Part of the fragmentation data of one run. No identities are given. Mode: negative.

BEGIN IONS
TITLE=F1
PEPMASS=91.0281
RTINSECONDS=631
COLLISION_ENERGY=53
52.110 100
52.386 82
58.918 86
63.598 88
78.018 100
81.162 98
END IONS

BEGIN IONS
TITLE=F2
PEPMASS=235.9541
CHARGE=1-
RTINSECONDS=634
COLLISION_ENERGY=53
61.988 100
END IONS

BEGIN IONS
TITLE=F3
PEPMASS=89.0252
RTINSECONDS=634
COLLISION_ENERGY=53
62.041 6
63.175 7
83.677 6
89.025 100
END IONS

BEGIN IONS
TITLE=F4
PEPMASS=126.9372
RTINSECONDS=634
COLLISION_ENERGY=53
82.947 100
85.004 6
91.988 9
91.993 11
END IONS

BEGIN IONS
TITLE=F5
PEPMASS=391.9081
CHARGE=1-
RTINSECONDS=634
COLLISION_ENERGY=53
61.988 100
87.047 4
94.981 4
99.927 4
99.993 5
190.834 5
232.786 5
274.881 38
END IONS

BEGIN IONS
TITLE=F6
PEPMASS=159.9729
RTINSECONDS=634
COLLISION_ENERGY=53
57.233 4
58.654 4
61.988 100
66.929 3
105.354 4
END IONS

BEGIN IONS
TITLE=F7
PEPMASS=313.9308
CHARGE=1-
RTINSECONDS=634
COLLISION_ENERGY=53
60.035 5
61.988 100
63.993 8
91.992 8
END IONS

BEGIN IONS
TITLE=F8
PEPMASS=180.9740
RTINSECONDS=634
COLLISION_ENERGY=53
57.039 23
64.900 24
83.026 100
96.961 39
171.828 31
172.099 27
END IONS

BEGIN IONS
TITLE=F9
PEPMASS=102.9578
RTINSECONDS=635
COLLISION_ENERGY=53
51.201 30
60.652 30
61.988 100
69.042 36
72.167 35
75.009 43
88.310 36
END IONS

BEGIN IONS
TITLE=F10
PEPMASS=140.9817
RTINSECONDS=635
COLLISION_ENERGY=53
68.996 100
76.970 33
91.989 17
122.936 17
END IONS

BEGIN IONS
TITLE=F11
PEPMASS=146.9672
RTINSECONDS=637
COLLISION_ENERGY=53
61.988 100
END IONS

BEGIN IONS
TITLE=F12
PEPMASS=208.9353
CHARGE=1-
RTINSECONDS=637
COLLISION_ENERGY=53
50.912 16
57.004 17
60.079 17
68.996 42
109.917 21
154.949 100
END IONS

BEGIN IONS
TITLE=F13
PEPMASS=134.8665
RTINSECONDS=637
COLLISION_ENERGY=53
51.620 3
54.118 3
56.872 3
57.603 3
91.991 8
134.867 100
END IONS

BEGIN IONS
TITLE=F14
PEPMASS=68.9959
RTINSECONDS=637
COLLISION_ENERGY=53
58.113 98
63.539 83
63.671 100
END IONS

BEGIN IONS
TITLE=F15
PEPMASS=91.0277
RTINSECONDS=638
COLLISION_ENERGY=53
72.921 88
88.310 100
END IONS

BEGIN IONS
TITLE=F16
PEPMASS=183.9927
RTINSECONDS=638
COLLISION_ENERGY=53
68.996 100
69.999 50
112.987 13
113.991 28
137.906 10
170.887 7
END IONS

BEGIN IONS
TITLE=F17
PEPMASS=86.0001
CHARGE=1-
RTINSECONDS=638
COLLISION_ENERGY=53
50.133 81
58.944 91
60.136 91
63.076 100
64.973 98
END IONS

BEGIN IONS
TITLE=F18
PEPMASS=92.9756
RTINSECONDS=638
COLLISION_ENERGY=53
65.015 100
65.999 71
END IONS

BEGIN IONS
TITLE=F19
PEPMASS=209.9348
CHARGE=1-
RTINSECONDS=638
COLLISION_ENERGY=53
66.941 82
91.993 100
104.133 76
151.068 76
END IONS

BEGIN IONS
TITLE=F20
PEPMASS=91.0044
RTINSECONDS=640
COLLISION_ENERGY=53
55.340 100
55.943 85
56.860 90
61.772 94
70.771 96
72.484 95
END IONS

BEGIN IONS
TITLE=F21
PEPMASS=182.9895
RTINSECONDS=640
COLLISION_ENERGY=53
68.996 100
112.987 27
END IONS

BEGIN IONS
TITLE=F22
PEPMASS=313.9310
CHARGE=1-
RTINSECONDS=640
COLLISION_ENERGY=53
61.988 100
END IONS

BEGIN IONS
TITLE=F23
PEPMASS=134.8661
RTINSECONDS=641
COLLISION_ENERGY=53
68.050 3
68.697 3
79.597 3
84.652 3
86.695 3
92.689 3
98.777 3
103.508 3
112.454 3
118.282 3
134.867 100
END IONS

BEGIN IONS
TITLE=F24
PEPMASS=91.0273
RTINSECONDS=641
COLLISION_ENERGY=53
65.932 92
66.638 92
67.425 87
75.976 91
79.700 100
81.941 89
END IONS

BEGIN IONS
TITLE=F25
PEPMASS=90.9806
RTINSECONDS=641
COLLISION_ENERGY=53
55.085 91
56.298 86
59.985 81
86.865 100
END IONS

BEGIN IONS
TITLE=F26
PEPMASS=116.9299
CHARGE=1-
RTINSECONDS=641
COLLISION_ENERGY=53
73.030 17
90.884 10
91.992 28
99.927 100
116.930 59
END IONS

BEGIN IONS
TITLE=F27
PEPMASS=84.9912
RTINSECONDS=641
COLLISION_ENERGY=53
65.692 22
84.991 100
END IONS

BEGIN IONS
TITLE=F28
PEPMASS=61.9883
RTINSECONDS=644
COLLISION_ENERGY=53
61.988 100
END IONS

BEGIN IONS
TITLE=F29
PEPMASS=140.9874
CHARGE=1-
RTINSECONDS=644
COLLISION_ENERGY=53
68.996 100
76.970 22
79.964 21
86.084 19
91.990 26
135.877 21
END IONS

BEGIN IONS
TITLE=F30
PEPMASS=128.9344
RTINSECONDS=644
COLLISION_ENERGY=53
51.205 12
84.944 100
91.989 20
104.332 15
110.552 15
END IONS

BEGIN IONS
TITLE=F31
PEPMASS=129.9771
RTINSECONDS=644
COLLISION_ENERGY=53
56.959 3
61.988 100
82.014 3
91.990 6
123.080 3
END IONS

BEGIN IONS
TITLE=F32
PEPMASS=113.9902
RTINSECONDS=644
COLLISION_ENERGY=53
61.701 29
62.353 25
65.581 26
68.996 67
69.999 100
71.128 30
74.640 29
91.992 65
END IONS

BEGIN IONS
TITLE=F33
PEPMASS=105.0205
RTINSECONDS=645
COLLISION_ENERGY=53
59.014 100
65.859 10
94.428 11
97.243 11
END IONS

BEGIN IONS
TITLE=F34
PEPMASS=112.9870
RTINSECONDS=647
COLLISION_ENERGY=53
68.996 100
112.987 3
END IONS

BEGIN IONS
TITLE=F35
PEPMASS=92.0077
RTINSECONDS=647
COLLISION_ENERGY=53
56.546 100
58.110 85
61.507 78
69.998 92
END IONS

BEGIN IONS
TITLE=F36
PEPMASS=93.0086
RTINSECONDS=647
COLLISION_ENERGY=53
65.006 56
65.015 83
93.010 100
END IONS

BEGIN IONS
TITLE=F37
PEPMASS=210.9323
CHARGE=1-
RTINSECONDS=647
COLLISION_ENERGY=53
68.996 100
91.991 30
95.885 20
127.102 20
132.040 21
154.949 35
188.243 23
END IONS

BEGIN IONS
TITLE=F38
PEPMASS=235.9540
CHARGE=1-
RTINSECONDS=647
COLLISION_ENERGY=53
61.988 100
62.986 3
64.949 2
91.993 3
154.019 3
END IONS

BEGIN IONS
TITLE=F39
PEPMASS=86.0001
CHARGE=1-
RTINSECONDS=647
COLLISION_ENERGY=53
52.273 12
52.712 14
57.879 14
60.056 12
70.515 16
86.000 100
END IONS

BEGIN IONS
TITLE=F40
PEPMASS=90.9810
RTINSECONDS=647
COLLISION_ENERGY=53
62.469 98
65.216 99
66.027 98
70.728 91
74.373 96
82.637 100
END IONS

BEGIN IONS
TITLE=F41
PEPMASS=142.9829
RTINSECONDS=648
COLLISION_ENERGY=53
50.467 84
51.200 65
53.834 67
61.438 74
62.057 64
74.771 89
79.087 82
86.684 100
END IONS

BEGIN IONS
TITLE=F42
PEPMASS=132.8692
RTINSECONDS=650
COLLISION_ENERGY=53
68.996 28
91.991 8
128.956 4
132.869 100
END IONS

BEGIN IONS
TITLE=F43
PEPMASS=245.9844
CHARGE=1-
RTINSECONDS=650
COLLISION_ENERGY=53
61.988 100
91.992 3
END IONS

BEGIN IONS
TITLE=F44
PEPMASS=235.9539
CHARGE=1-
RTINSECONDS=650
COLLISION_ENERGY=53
61.988 100
63.993 4
79.918 2
110.118 3
228.220 3
END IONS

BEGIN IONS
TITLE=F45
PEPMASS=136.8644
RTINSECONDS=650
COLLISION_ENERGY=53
75.098 9
76.983 8
93.036 12
136.864 100
END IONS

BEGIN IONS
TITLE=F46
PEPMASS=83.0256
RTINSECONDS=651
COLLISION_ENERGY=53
53.309 8
63.564 9
83.026 100
END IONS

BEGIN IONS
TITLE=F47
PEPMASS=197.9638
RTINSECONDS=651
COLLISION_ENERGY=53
61.988 100
68.996 25
91.990 16
110.855 9
END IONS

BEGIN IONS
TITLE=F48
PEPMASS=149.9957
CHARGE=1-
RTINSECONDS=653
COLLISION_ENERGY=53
73.020 25
91.992 39
106.006 40
149.996 100
END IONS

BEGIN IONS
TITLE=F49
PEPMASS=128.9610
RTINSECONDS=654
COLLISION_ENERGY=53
54.034 10
57.936 11
60.773 11
76.277 10
84.944 100
END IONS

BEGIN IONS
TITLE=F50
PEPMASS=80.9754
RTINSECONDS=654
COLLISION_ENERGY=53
52.597 100
END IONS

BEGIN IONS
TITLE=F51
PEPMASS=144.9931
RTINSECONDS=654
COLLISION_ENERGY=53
63.057 27
78.966 49
80.996 100
91.988 41
91.994 37
98.973 75
115.922 34
END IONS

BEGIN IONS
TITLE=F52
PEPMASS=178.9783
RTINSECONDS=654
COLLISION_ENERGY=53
84.991 100
91.992 15
94.861 12
105.850 12
END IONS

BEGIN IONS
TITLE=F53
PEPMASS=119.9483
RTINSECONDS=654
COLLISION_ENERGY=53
61.988 100
64.900 12
99.071 17
END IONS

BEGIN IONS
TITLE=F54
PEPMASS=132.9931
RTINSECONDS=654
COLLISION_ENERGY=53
52.048 10
60.106 11
68.996 100
82.558 14
131.310 14
END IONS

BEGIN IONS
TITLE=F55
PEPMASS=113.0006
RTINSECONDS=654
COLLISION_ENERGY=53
68.996 100
END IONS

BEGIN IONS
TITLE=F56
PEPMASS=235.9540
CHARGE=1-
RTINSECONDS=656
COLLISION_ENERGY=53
61.988 100
END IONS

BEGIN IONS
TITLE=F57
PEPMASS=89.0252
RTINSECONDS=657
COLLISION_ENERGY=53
50.952 6
56.575 9
58.975 8
63.275 7
69.462 7
70.359 8
74.148 7
76.529 8
89.025 100
END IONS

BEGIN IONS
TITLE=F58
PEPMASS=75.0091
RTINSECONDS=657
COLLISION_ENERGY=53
50.723 6
57.515 7
75.009 100
END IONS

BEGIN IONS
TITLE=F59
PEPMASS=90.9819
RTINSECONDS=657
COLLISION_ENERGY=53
51.726 76
58.091 84
83.548 100
END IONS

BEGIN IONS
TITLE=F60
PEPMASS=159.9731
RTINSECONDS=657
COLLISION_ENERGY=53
51.333 5
61.988 100
71.342 4
79.888 4
91.992 13
152.324 6
156.432 5
END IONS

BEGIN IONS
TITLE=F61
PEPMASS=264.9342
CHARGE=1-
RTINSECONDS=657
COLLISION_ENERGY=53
72.045 71
91.989 100
91.994 82
96.961 76
181.060 68
212.189 75
END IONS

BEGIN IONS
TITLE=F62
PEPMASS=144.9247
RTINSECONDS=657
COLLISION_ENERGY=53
78.966 95
80.996 86
84.099 38
91.993 91
98.973 100
END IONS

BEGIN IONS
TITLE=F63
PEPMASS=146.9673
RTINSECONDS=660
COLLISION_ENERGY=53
61.988 100
END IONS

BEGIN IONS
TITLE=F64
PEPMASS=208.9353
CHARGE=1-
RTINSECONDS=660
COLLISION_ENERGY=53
68.996 26
91.990 36
104.933 26
154.949 100
END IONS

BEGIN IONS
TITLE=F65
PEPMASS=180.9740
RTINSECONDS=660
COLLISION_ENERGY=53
70.092 24
82.873 27
83.026 83
84.118 29
112.987 100
END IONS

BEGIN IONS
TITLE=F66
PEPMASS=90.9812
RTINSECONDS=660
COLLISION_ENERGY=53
64.434 100
65.733 87
65.887 90
END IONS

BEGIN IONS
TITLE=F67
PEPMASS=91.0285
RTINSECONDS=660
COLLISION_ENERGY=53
57.188 97
58.404 100
END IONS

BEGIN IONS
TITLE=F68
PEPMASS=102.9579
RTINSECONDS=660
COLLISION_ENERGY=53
61.988 100
75.198 57
84.749 44
88.836 41
94.278 40
97.531 46
99.402 39
END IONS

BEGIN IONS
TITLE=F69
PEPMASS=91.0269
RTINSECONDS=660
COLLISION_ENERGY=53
55.418 93
56.944 83
64.617 95
71.738 100
72.697 81
76.793 94
78.684 87
88.114 86
89.392 95
END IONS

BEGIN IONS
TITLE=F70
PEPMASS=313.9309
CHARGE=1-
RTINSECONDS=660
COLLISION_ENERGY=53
61.988 100
90.032 11
91.991 17
94.923 11
152.947 10
193.903 10
261.101 11
273.775 13
END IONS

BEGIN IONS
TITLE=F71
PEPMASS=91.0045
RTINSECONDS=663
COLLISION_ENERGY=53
54.112 98
59.866 92
60.358 96
66.722 100
END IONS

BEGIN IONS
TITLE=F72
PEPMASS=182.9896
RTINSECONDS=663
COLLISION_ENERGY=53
68.996 100
112.987 26
END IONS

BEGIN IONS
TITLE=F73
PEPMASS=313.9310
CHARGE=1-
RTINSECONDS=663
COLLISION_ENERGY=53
61.988 100
91.993 2
214.916 3
END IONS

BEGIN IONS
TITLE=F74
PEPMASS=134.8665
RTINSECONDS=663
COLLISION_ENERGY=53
52.285 3
55.152 2
58.443 3
86.708 5
91.991 3
113.074 3
134.867 100
END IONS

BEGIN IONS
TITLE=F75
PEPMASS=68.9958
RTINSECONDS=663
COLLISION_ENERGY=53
52.914 100
54.941 100
END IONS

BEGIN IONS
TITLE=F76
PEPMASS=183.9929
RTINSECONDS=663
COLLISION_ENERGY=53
56.953 6
68.996 100
69.999 54
96.872 8
113.990 14
130.925 7
135.881 6
137.907 14
149.847 7
151.163 8
END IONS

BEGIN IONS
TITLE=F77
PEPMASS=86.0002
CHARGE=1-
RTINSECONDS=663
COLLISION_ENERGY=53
57.305 93
57.779 100
END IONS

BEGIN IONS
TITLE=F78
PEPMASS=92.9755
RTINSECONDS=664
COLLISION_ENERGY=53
65.015 100
65.999 74
END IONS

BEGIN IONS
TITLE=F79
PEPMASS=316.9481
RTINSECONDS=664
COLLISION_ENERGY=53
61.988 100
124.939 90
134.067 88
146.146 96
END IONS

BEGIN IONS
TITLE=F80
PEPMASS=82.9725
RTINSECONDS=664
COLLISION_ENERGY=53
60.401 80
63.187 78
63.533 85
74.083 92
77.266 100
END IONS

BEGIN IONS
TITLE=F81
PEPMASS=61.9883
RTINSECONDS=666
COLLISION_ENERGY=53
61.988 100
END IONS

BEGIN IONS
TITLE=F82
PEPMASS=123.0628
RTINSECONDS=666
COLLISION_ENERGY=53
69.040 7
75.013 37
76.970 13
77.029 100
94.982 12
123.063 32
END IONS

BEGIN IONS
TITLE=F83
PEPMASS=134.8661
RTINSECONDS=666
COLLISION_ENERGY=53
75.131 3
76.698 3
91.991 6
94.958 3
134.867 100
END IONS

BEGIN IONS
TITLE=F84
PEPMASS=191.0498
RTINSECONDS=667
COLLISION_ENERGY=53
58.959 17
59.996 13
73.966 12
75.013 30
77.029 96
87.926 29
91.990 12
94.009 12
102.950 41
123.063 100
END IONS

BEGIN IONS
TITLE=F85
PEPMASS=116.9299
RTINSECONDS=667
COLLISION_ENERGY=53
51.925 17
91.991 34
99.927 100
116.930 51
END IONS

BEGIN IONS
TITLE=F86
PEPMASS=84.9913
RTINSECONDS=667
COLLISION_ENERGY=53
54.333 23
57.312 20
69.102 22
74.292 25
84.991 100
END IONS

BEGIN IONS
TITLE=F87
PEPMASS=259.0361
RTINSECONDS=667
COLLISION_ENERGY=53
75.013 33
77.029 100
80.926 24
91.993 37
107.017 21
123.063 73
139.861 23
END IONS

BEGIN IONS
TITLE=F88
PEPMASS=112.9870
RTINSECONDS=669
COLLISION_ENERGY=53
68.996 100
112.987 5
END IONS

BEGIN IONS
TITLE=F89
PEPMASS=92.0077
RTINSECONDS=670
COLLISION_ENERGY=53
60.781 89
71.565 98
73.257 100
80.819 80
END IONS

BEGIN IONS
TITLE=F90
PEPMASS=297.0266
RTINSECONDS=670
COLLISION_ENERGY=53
68.996 31
75.013 27
76.971 6
77.029 67
83.063 4
91.990 5
123.063 57
154.948 15
214.915 100
232.925 16
249.803 5
END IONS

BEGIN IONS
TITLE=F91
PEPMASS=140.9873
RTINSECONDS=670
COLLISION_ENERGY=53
51.138 20
60.034 21
62.346 19
66.760 19
68.996 100
69.642 18
91.993 33
92.583 24
131.718 20
132.818 22
END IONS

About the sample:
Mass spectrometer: Thermo Q Exactive Orbitrap
Run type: blank
Data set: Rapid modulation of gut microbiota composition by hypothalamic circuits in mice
